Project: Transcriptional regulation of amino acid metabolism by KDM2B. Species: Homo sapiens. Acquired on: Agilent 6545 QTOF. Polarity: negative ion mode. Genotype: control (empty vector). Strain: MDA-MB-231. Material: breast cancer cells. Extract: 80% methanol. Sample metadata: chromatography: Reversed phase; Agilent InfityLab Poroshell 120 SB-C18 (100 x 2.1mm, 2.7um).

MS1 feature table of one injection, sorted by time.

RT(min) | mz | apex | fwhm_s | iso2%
12.25 | 193.0296 | 6.2e4 | 34 | -
12.25 | 565.0317 | 4.7e4 | 55 | -
12.26 | 370.9606 | 2.8e5 | 3 | -
12.26 | 419.0329 | 2.3e5 | 144 | -
12.26 | 328.9880 | 1.6e5 | 9 | -
12.26 | 523.0238 | 5.8e4 | 79 | -
12.26 | 533.0269 | 5.1e4 | 45 | -
12.27 | 282.9822 | 1.8e5 | 11 | -
12.27 | 407.0159 | 9.7e4 | 24 | -
12.27 | 435.0282 | 8.7e4 | 54 | -
12.27 | 491.0161 | 5.3e4 | 17 | -
12.27 | 573.0198 | 4.1e4 | 30 | -
12.29 | 173.0270 | 9.3e4 | 5 | -
12.31 | 161.0446 | 5.4e4 | 10 | -
12.32 | 164.9264 | 6.8e4 | 17 | -
12.32 | 187.0966 | 3.6e4 | 8 | -
12.33 | 356.9994 | 2.3e5 | 80 | -
12.33 | 344.9796 | 1.7e5 | 9 | -
12.33 | 371.0150 | 1.2e5 | 2 | -
12.33 | 449.0062 | 1.1e5 | 86 | -
12.33 | 289.0083 | 8.5e4 | 4 | -
12.34 | 429.0365 | 1.3e5 | 125 | -
12.34 | 467.0149 | 8.8e4 | 11 | -
12.34 | 273.1712 | 6.4e4 | 8 | -
12.35 | 280.9831 | 1.7e5 | 7 | -
12.35 | 346.9953 | 1.6e5 | 20 | -
12.35 | 381.0179 | 8.3e4 | 7 | -
12.35 | 349.0114 | 8.1e4 | 32 | -
12.35 | 411.0093 | 7.7e4 | 6 | -
12.35 | 551.0169 | 5.3e4 | 52 | -
12.37 | 369.0351 | 1.8e5 | 14 | -
12.37 | 353.0039 | 1.7e5 | 147 | -
12.37 | 271.1555 | 1.2e5 | 5 | -
12.37 | 173.0444 | 6.9e4 | 7 | -
12.37 | 192.9279 | 5.3e4 | 5 | -
12.37 | 194.0297 | 4.6e4 | 78 | -
12.38 | 164.8350 | 6.5e4 | 5 | -
12.38 | 245.0017 | 6.5e4 | 7 | -
12.39 | 311.0125 | 5.4e4 | 7 | -
12.40 | 294.9825 | 7.8e4 | 5 | -
12.40 | 207.0461 | 6.6e4 | 37 | -
12.41 | 313.0106 | 8.0e4 | 22 | -
12.41 | 285.1707 | 4.3e4 | 18 | -
12.42 | 370.9948 | 1.6e5 | 9 | -
12.42 | 268.9856 | 1.2e5 | 7 | -
12.42 | 288.9918 | 9.5e4 | 12 | -
12.42 | 489.0374 | 5.1e4 | 21 | -
12.43 | 415.0208 | 1.7e5 | 144 | -
12.43 | 335.0133 | 1.4e5 | 165 | -
12.43 | 281.1430 | 8.5e4 | 8 | -
12.43 | 411.0457 | 7.7e4 | 4 | -
12.43 | 509.0433 | 6.8e4 | 79 | -
12.43 | 435.9575 | 4.3e4 | 4 | -
12.44 | 521.0441 | 4.6e4 | 37 | -
12.44 | 543.0113 | 4.4e4 | 7 | -
12.44 | 561.0203 | 3.5e4 | 50 | -
12.45 | 368.9986 | 1.6e5 | 15 | -
12.45 | 517.0313 | 5.7e4 | 19 | -
12.45 | 555.0289 | 4.9e4 | 69 | -
12.45 | 537.0386 | 4.4e4 | 63 | -
12.46 | 283.0006 | 8.4e4 | 43 | -
12.46 | 575.0354 | 3.9e4 | 8 | -
12.47 | 240.9901 | 1.7e5 | 12 | -
12.47 | 473.1923 | 1.6e5 | 12 | 10
12.47 | 406.9963 | 1.2e5 | 21 | -
12.47 | 224.9946 | 4.0e4 | 19 | -
12.49 | 213.1489 | 6.3e4 | 5 | -
12.49 | 161.0445 | 5.0e4 | 13 | -
12.49 | 287.1504 | 4.3e4 | 6 | -
12.50 | 238.0717 | 6.8e4 | 7 | -
12.52 | 275.0577 | 3.2e5 | 116 | -
12.52 | 389.0053 | 1.5e5 | 177 | -
12.52 | 329.0039 | 1.1e5 | 64 | -
12.52 | 311.1325 | 5.9e4 | 8 | -
12.52 | 228.9896 | 4.7e4 | 23 | -
12.53 | 453.0165 | 1.6e5 | 11 | -
12.53 | 351.1569 | 9.1e4 | 4 | -
12.53 | 243.0056 | 5.5e4 | 26 | -
12.53 | 305.1505 | 4.3e4 | 3 | -
12.53 | 309.1019 | 4.2e4 | 5 | -
12.54 | 512.2695 | 4.2e4 | 5 | -
12.55 | 499.0039 | 9.4e4 | 64 | -
12.55 | 199.1330 | 8.2e4 | 6 | -
12.55 | 331.0459 | 7.5e4 | 12 | -
12.55 | 269.1394 | 7.4e4 | 7 | -
12.55 | 164.8350 | 6.5e4 | 9 | -
12.55 | 160.9754 | 5.8e4 | 17 | -
12.56 | 312.9909 | 7.9e4 | 57 | -
12.56 | 297.1343 | 6.2e4 | 4 | -
12.56 | 186.9977 | 5.5e4 | 16 | -
12.58 | 360.9942 | 2.0e5 | 11 | -
12.58 | 289.0078 | 7.3e4 | 3 | -
12.59 | 379.0012 | 2.0e5 | 69 | -
12.59 | 401.0048 | 1.7e5 | 84 | -
12.59 | 332.9984 | 1.1e5 | 62 | -
12.59 | 493.0133 | 6.8e4 | 68 | -
12.59 | 490.9960 | 4.5e4 | 4 | -
12.59 | 406.0204 | 4.5e4 | 123 | -
12.60 | 417.2126 | 1.1e5 | 5 | -
12.60 | 344.9796 | 1.1e5 | 12 | -
12.60 | 295.0005 | 7.9e4 | 45 | -
12.60 | 253.0102 | 4.9e4 | 17 | -
12.61 | 367.0195 | 1.2e5 | 80 | -
12.61 | 521.0440 | 4.6e4 | 4 | -
12.61 | 229.0088 | 3.9e4 | 12 | -
12.62 | 338.9888 | 1.9e5 | 15 | -
12.64 | 279.0063 | 7.8e4 | 17 | -
12.64 | 286.2023 | 4.5e4 | 4 | -
12.64 | 269.0021 | 4.3e4 | 11 | -
12.64 | 347.2439 | 3.5e4 | 4 | -
12.66 | 201.1127 | 6.8e4 | 6 | -
12.68 | 259.1551 | 6.7e4 | 5 | -
12.69 | 374.9902 | 1.7e5 | 59 | -
12.69 | 477.0381 | 7.7e4 | 5 | -
12.69 | 206.0494 | 6.6e4 | 5 | -
12.70 | 288.9918 | 9.4e4 | 9 | -
12.71 | 201.1488 | 3.8e4 | 3 | -
12.72 | 431.0328 | 1.1e5 | 7 | -
12.72 | 871.4957 | 4.1e4 | 4 | 43
12.73 | 461.0437 | 1.0e5 | 91 | -
12.73 | 459.0278 | 9.1e4 | 34 | -
12.73 | 289.0083 | 8.0e4 | 32 | -
12.73 | 164.8350 | 6.0e4 | 5 | -
12.73 | 303.1817 | 4.6e4 | 5 | -
12.74 | 331.0005 | 9.2e4 | 9 | -
12.74 | 297.1470 | 7.6e4 | 6 | -
12.74 | 272.1868 | 7.4e4 | 5 | -
12.74 | 573.0194 | 5.5e4 | 46 | -
12.74 | 182.8958 | 3.9e4 | 6 | -
12.75 | 376.9852 | 1.7e5 | 53 | -
12.75 | 411.0079 | 1.2e5 | 111 | -
12.75 | 244.0016 | 4.2e4 | 8 | -
12.76 | 209.1540 | 7.1e4 | 4 | -
12.76 | 583.0237 | 4.4e4 | 43 | -
12.76 | 299.1503 | 3.4e4 | 3 | -
12.77 | 447.0273 | 1.7e5 | 134 | -
12.77 | 298.9934 | 1.6e5 | 9 | -
12.77 | 369.0350 | 1.6e5 | 31 | -
12.77 | 325.0092 | 1.3e5 | 91 | -
12.77 | 371.0149 | 1.2e5 | 19 | -
12.77 | 164.9264 | 6.1e4 | 24 | -
12.77 | 402.0445 | 4.7e4 | 169 | -
12.80 | 285.1707 | 5.2e4 | 6 | -
12.82 | 356.9984 | 1.6e5 | 62 | -
12.82 | 506.1778 | 4.4e4 | 10 | -
12.83 | 495.0286 | 1.1e5 | 112 | -
12.83 | 555.0287 | 5.5e4 | 6 | -
12.84 | 425.0252 | 9.6e4 | 81 | -
12.85 | 425.0062 | 8.6e4 | 3 | -
12.85 | 253.0104 | 4.0e4 | 4 | -
12.85 | 623.0164 | 4.0e4 | 19 | -
12.86 | 479.0332 | 1.4e5 | 120 | -
12.86 | 499.0224 | 9.0e4 | 3 | -
12.86 | 349.0104 | 8.5e4 | 29 | -
12.86 | 521.0068 | 5.8e4 | 12 | -
12.86 | 601.0134 | 3.7e4 | 38 | -
12.86 | 287.1503 | 3.6e4 | 6 | -
12.87 | 176.9972 | 1.4e5 | 17 | -
12.87 | 399.0260 | 1.2e5 | 27 | -
12.87 | 229.0087 | 5.6e4 | 7 | -
12.87 | 97.7192 | 5.0e4 | 9 | -
12.87 | 225.1489 | 4.2e4 | 4 | -
12.87 | 187.0426 | 3.9e4 | 6 | -
12.89 | 455.0141 | 3.0e5 | 119 | -
12.89 | 280.1495 | 2.1e5 | 5 | -
12.89 | 485.3602 | 1.9e5 | 3 | -
12.89 | 361.0104 | 1.4e5 | 55 | -
12.89 | 388.1060 | 1.3e5 | 4 | -
12.89 | 381.0173 | 1.1e5 | 68 | -
12.89 | 559.0407 | 9.7e4 | 81 | -
12.89 | 288.1816 | 8.7e4 | 4 | -
12.89 | 300.1342 | 8.0e4 | 4 | -
12.89 | 348.2003 | 7.5e4 | 5 | -
12.89 | 517.0314 | 7.2e4 | 28 | -
12.89 | 372.1341 | 6.9e4 | 5 | -
12.89 | 257.1761 | 6.1e4 | 7 | -
12.89 | 342.1013 | 4.0e4 | 4 | -
12.90 | 449.0242 | 1.5e5 | 104 | -
12.90 | 339.0074 | 1.1e5 | 9 | -
12.90 | 407.0144 | 1.1e5 | 14 | -
12.90 | 427.0207 | 1.0e5 | 106 | -
12.90 | 367.0193 | 1.0e5 | 18 | -
12.90 | 499.0039 | 9.2e4 | 3 | -
12.90 | 193.0297 | 7.3e4 | 6 | -
12.90 | 541.0506 | 6.3e4 | 54 | -
12.90 | 392.0042 | 5.7e4 | 86 | -
12.90 | 348.0597 | 5.2e4 | 36 | -
12.90 | 340.1533 | 5.1e4 | 5 | -
12.91 | 481.0133 | 1.2e5 | 107 | -
12.91 | 318.0677 | 8.7e4 | 94 | -
12.91 | 623.0570 | 3.9e4 | 14 | -
12.91 | 200.9972 | 3.6e4 | 26 | -
12.92 | 397.0112 | 1.2e5 | 28 | -
12.93 | 197.0024 | 4.1e4 | 9 | -
12.93 | 597.0383 | 3.8e4 | 38 | -
12.94 | 347.1975 | 1.1e5 | 4 | -
12.94 | 456.0179 | 5.4e4 | 78 | -
12.94 | 160.9754 | 5.2e4 | 16 | -
12.94 | 587.0366 | 4.2e4 | 52 | -
12.94 | 269.0020 | 4.0e4 | 18 | -
12.95 | 120.0440 | 4.7e4 | 5 | -
12.97 | 193.0990 | 2.0e5 | 7 | -
12.97 | 357.1739 | 4.6e4 | 5 | -
12.97 | 186.9977 | 4.1e4 | 6 | -
12.99 | 408.9921 | 2.0e5 | 111 | -
12.99 | 385.0109 | 1.5e5 | 156 | -
12.99 | 399.0261 | 1.2e5 | 15 | -
12.99 | 871.4961 | 1.1e5 | 4 | 45
12.99 | 425.0067 | 9.0e4 | 10 | -
12.99 | 309.1713 | 4.9e4 | 5 | -
12.99 | 442.0017 | 3.4e4 | 44 | -
13.00 | 437.0233 | 3.0e5 | 142 | -
13.00 | 533.0071 | 8.3e4 | 27 | -
13.00 | 252.9896 | 7.2e4 | 7 | -
13.00 | 194.0298 | 6.5e4 | 74 | -
13.02 | 365.0039 | 1.1e5 | 68 | -
13.02 | 302.9873 | 7.2e4 | 11 | -
13.02 | 531.2455 | 4.6e4 | 5 | -
13.02 | 287.1865 | 4.2e4 | 8 | -
13.02 | 452.0422 | 3.7e4 | 45 | -
13.03 | 301.1654 | 1.3e5 | 5 | -
13.03 | 265.0326 | 9.6e4 | 28 | -
13.03 | 555.0101 | 4.8e4 | 4 | -
13.04 | 310.9942 | 6.5e4 | 34 | -
13.04 | 259.1917 | 3.7e4 | 6 | -
13.05 | 116.0339 | 1.0e5 | 807 | -
13.05 | 299.1862 | 8.1e4 | 14 | -
13.05 | 313.1478 | 6.3e4 | 7 | -
13.05 | 311.0124 | 4.7e4 | 9 | -
13.06 | 273.1711 | 1.6e5 | 6 | -
13.06 | 338.9888 | 1.4e5 | 23 | -
13.06 | 406.9957 | 1.2e5 | 29 | -
13.06 | 458.9891 | 1.0e5 | 97 | -
13.06 | 363.0077 | 1.0e5 | 157 | -
13.06 | 344.9974 | 9.3e4 | 65 | -
13.06 | 304.2134 | 6.3e4 | 4 | -
13.07 | 317.0029 | 1.2e5 | 62 | -
13.07 | 457.0310 | 9.0e4 | 62 | -
13.07 | 555.0287 | 5.3e4 | 6 | -
13.07 | 615.0283 | 3.9e4 | 24 | -
13.09 | 177.0181 | 1.5e5 | 11 | -
13.09 | 223.1331 | 8.5e4 | 5 | -
13.09 | 524.2437 | 4.2e4 | 3 | -
13.09 | 103.9188 | 3.4e4 | 48 | -
13.10 | 440.9976 | 2.4e5 | 111 | -
13.10 | 368.9986 | 1.2e5 | 69 | -
13.10 | 228.9899 | 4.4e4 | 102 | -
13.10 | 605.0248 | 3.9e4 | 53 | -
13.11 | 431.2280 | 2.2e5 | 5 | -
13.12 | 609.0386 | 6.4e4 | 64 | -
13.13 | 477.0181 | 9.8e4 | 127 | -
13.13 | 623.0165 | 3.8e4 | 10 | -
13.14 | 370.9948 | 1.5e5 | 68 | -
13.14 | 403.0020 | 1.4e5 | 111 | -
13.14 | 224.9945 | 5.0e4 | 11 | -
13.14 | 267.0105 | 3.8e4 | 38 | -
13.15 | 473.0046 | 2.4e5 | 117 | -
13.15 | 465.0182 | 2.0e5 | 138 | -
13.15 | 515.0146 | 1.7e5 | 119 | -
13.15 | 176.9972 | 1.5e5 | 9 | -
13.15 | 481.0133 | 1.2e5 | 16 | -
13.15 | 527.0347 | 9.0e4 | 100 | -
13.15 | 577.0316 | 8.9e4 | 114 | -
13.15 | 288.0342 | 8.8e4 | 312 | -
13.16 | 511.0402 | 1.2e5 | 90 | -
13.16 | 531.0105 | 1.1e5 | 65 | -
13.16 | 238.0367 | 4.6e4 | 43 | -
13.16 | 308.1504 | 4.0e4 | 3 | -
13.17 | 283.1013 | 2.0e5 | 5 | -
13.17 | 525.0191 | 7.6e4 | 63 | -
13.17 | 162.0423 | 4.2e4 | 24 | -
13.18 | 785.4756 | 3.2e5 | 4 | 37
13.18 | 469.0292 | 3.0e5 | 112 | -
13.18 | 451.0390 | 2.2e5 | 116 | -
13.18 | 437.2400 | 2.0e5 | 4 | -
13.18 | 443.0148 | 1.2e5 | 143 | -
13.18 | 445.0117 | 1.1e5 | 118 | -
13.18 | 399.0077 | 1.0e5 | 5 | -
13.18 | 395.0144 | 9.4e4 | 130 | -
13.18 | 472.2244 | 7.1e4 | 4 | -
13.18 | 488.2380 | 7.0e4 | 4 | -
13.18 | 501.1886 | 6.2e4 | 8 | -
13.18 | 573.0557 | 5.6e4 | 16 | -
13.18 | 1170.7533 | 5.5e4 | 3 | -
13.18 | 438.0259 | 4.4e4 | 88 | -
13.20 | 497.0248 | 1.7e5 | 114 | -
13.20 | 322.9932 | 1.6e5 | 11 | -
13.20 | 397.0112 | 1.2e5 | 11 | -
13.20 | 513.0183 | 1.2e5 | 119 | -
13.20 | 533.0421 | 1.2e5 | 17 | -
13.20 | 367.0196 | 1.0e5 | 3 | -
13.20 | 331.0456 | 8.9e4 | 27 | -
13.20 | 160.9754 | 5.9e4 | 31 | -
13.20 | 299.0137 | 5.3e4 | 3 | -
13.20 | 502.0389 | 4.2e4 | 33 | -
13.20 | 474.0083 | 4.0e4 | 47 | -
13.21 | 431.2280 | 2.2e5 | 5 | -
13.21 | 337.0095 | 1.3e5 | 27 | -
13.21 | 255.1596 | 8.1e4 | 4 | -
13.21 | 539.0347 | 7.2e4 | 99 | -
13.21 | 603.0483 | 3.8e4 | 34 | -
13.21 | 229.9158 | 3.7e4 | 433 | -
13.23 | 180.8988 | 1.1e5 | 571 | -
13.23 | 493.0496 | 9.0e4 | 31 | -
13.23 | 549.0195 | 6.0e4 | 5 | -
13.23 | 330.2368 | 3.4e4 | 8 | -
13.24 | 116.9271 | 2.2e5 | 276 | -
13.24 | 483.0083 | 1.9e5 | 129 | -
13.24 | 421.0113 | 1.5e5 | 146 | -
13.24 | 221.9461 | 1.4e5 | 337 | -
13.24 | 393.0178 | 1.2e5 | 92 | -
13.24 | 545.0260 | 9.7e4 | 111 | -
13.24 | 591.0471 | 6.5e4 | 81 | -
13.26 | 435.0071 | 1.7e5 | 123 | -
13.26 | 431.0328 | 1.1e5 | 23 | -
13.26 | 285.1706 | 1.1e5 | 3 | -
13.26 | 533.0067 | 1.1e5 | 9 | -
13.26 | 425.0054 | 1.0e5 | 69 | -
13.26 | 271.1916 | 7.1e4 | 9 | -
13.26 | 283.0006 | 5.8e4 | 45 | -
13.26 | 641.0461 | 4.9e4 | 74 | -
13.27 | 298.9934 | 6.4e4 | 5 | -
13.29 | 333.0773 | 2.6e5 | 5 | -
13.29 | 393.0622 | 1.5e5 | 3 | -
13.29 | 407.0144 | 1.0e5 | 8 | -
13.29 | 268.9855 | 5.4e4 | 18 | -
13.31 | 264.9906 | 1.5e5 | 9 | -
13.31 | 499.0204 | 1.3e5 | 107 | -
13.31 | 457.0310 | 9.5e4 | 20 | -
13.31 | 292.0491 | 6.6e4 | 381 | -
13.32 | 377.0040 | 9.4e4 | 18 | -
13.32 | 525.0182 | 7.6e4 | 6 | -
13.32 | 315.0070 | 6.1e4 | 35 | -
13.32 | 573.0191 | 5.1e4 | 6 | -
13.32 | 327.2175 | 3.4e4 | 7 | -
13.33 | 399.0072 | 1.1e5 | 84 | -
13.33 | 481.0133 | 1.1e5 | 8 | -
13.33 | 349.0106 | 8.0e4 | 8 | -
13.33 | 470.0327 | 4.4e4 | 73 | -
13.34 | 244.9851 | 7.1e4 | 17 | -
13.34 | 253.0103 | 4.3e4 | 57 | -
13.34 | 287.1865 | 4.1e4 | 6 | -
13.34 | 182.8959 | 3.8e4 | 8 | -
13.35 | 348.0875 | 1.6e5 | 4 | -
13.35 | 301.1653 | 1.5e5 | 5 | -
13.35 | 463.0019 | 8.9e4 | 12 | -
13.35 | 394.0933 | 5.2e4 | 4 | -
13.35 | 603.0296 | 3.6e4 | 5 | -
13.36 | 323.0140 | 1.4e5 | 9 | -
13.36 | 406.9950 | 1.1e5 | 22 | -
13.36 | 375.0070 | 1.0e5 | 6 | -
13.36 | 285.2072 | 9.0e4 | 12 | -
13.37 | 187.1330 | 1.9e5 | 4 | -
13.37 | 429.0176 | 9.0e4 | 3 | -
13.37 | 302.9874 | 7.2e4 | 6 | -
13.37 | 293.0451 | 4.9e4 | 34 | -
13.37 | 623.0555 | 4.9e4 | 22 | -
13.37 | 633.0198 | 4.0e4 | 34 | -
13.37 | 416.0606 | 3.5e4 | 56 | -
13.38 | 177.0179 | 1.5e5 | 24 | -
13.38 | 367.0011 | 9.6e4 | 60 | -
13.38 | 595.0225 | 8.6e4 | 84 | -
13.39 | 243.1596 | 1.7e5 | 7 | -
13.39 | 266.1143 | 1.7e5 | 4 | -
13.39 | 417.0167 | 1.6e5 | 123 | -
13.39 | 324.9897 | 7.4e4 | 5 | -
13.39 | 269.1395 | 3.7e4 | 4 | -
13.39 | 358.0379 | 3.6e4 | 84 | -
13.40 | 298.9939 | 5.8e4 | 6 | -
13.40 | 286.9967 | 4.9e4 | 7 | -
13.41 | 329.2339 | 1.5e5 | 6 | -
13.42 | 325.1475 | 1.4e5 | 10 | -
13.42 | 289.0733 | 6.1e4 | 4 | -
13.42 | 227.1284 | 4.2e4 | 4 | -
13.42 | 201.0220 | 3.5e4 | 7 | -
13.44 | 374.9896 | 1.7e5 | 6 | -
13.44 | 311.0124 | 5.0e4 | 14 | -
13.44 | 283.1917 | 4.8e4 | 9 | -
13.44 | 314.9886 | 4.7e4 | 8 | -
13.44 | 242.9431 | 3.6e4 | 126 | -
13.45 | 322.9932 | 1.5e5 | 17 | -
13.45 | 495.0082 | 9.7e4 | 21 | -
13.45 | 331.0453 | 8.6e4 | 9 | -
13.45 | 392.9985 | 8.2e4 | 5 | -
13.45 | 581.0050 | 6.3e4 | 36 | -
13.45 | 245.0014 | 5.9e4 | 4 | -
13.45 | 310.9943 | 3.7e4 | 10 | -
13.46 | 487.0203 | 2.9e5 | 107 | -
13.46 | 439.0017 | 1.3e5 | 135 | -
13.46 | 525.0181 | 7.9e4 | 6 | -
13.47 | 519.0276 | 2.3e5 | 97 | -
13.47 | 475.0211 | 1.1e5 | 106 | -
13.47 | 338.9888 | 9.8e4 | 18 | -
13.47 | 563.0163 | 9.5e4 | 87 | -
13.47 | 631.0036 | 3.5e4 | 5 | -
13.48 | 506.0146 | 4.5e4 | 50 | -
13.48 | 287.1505 | 4.1e4 | 4 | -
13.49 | 493.0496 | 8.4e4 | 8 | -
13.51 | 239.1284 | 2.7e5 | 4 | -
13.51 | 396.9921 | 1.2e5 | 25 | -
